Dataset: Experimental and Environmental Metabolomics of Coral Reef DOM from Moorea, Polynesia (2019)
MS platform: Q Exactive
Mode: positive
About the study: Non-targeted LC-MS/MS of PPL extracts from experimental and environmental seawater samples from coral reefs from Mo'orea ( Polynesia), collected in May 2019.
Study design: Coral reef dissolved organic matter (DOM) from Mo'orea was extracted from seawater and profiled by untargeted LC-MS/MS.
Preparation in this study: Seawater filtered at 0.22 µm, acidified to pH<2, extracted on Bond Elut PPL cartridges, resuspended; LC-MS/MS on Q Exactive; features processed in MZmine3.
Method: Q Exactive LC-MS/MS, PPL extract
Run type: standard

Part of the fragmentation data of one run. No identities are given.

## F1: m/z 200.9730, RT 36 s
84.0809 27
84.9601 35
90.9771 80
95.0858 25
96.9955 100
101.0602 43
107.9967 27
111.0449 26
123.0807 38
128.1438 84
131.9742 29
134.9987 25
139.8227 27
190.9896 71

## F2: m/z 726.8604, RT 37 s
80.9481 100
82.9452 44
90.9768 62
96.9218 29
104.1070 21
158.9646 29
164.9207 66
216.9231 33
218.9199 26
222.8797 63
226.9517 34
272.9456 17
278.8982 37
280.8379 29
290.8667 22
306.8524 46
346.8876 17
396.8164 17

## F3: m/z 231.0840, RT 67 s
83.0495 3
84.0448 4
102.0555 3
111.0440 5
112.0758 3
114.0552 3
126.0554 5
128.0709 3
139.0392 3
157.0993 3
171.1156 4
185.1334 3
192.9456 3
199.0579 3
199.1087 3
213.1263 4
214.1229 4
231.0839 100

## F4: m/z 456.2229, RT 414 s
283.1331 56
301.1075 45
301.1440 44
311.1283 43
315.1228 48
315.1595 46
329.1388 60
343.1546 82
361.1275 49
361.1655 76
371.1494 55
375.1813 51
389.1602 76
403.1753 62
407.1327 45
407.1714 60
421.1445 46
421.1866 100

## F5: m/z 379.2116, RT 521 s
95.0856 63
107.0856 65
119.0856 67
121.1013 65
123.0805 64
171.1167 66
199.1124 69
213.1275 64
227.1074 74
241.1226 71
269.1187 64
269.1549 77
287.1294 83
301.1450 75
329.1765 91
347.1504 64
361.2032 100
379.2128 82
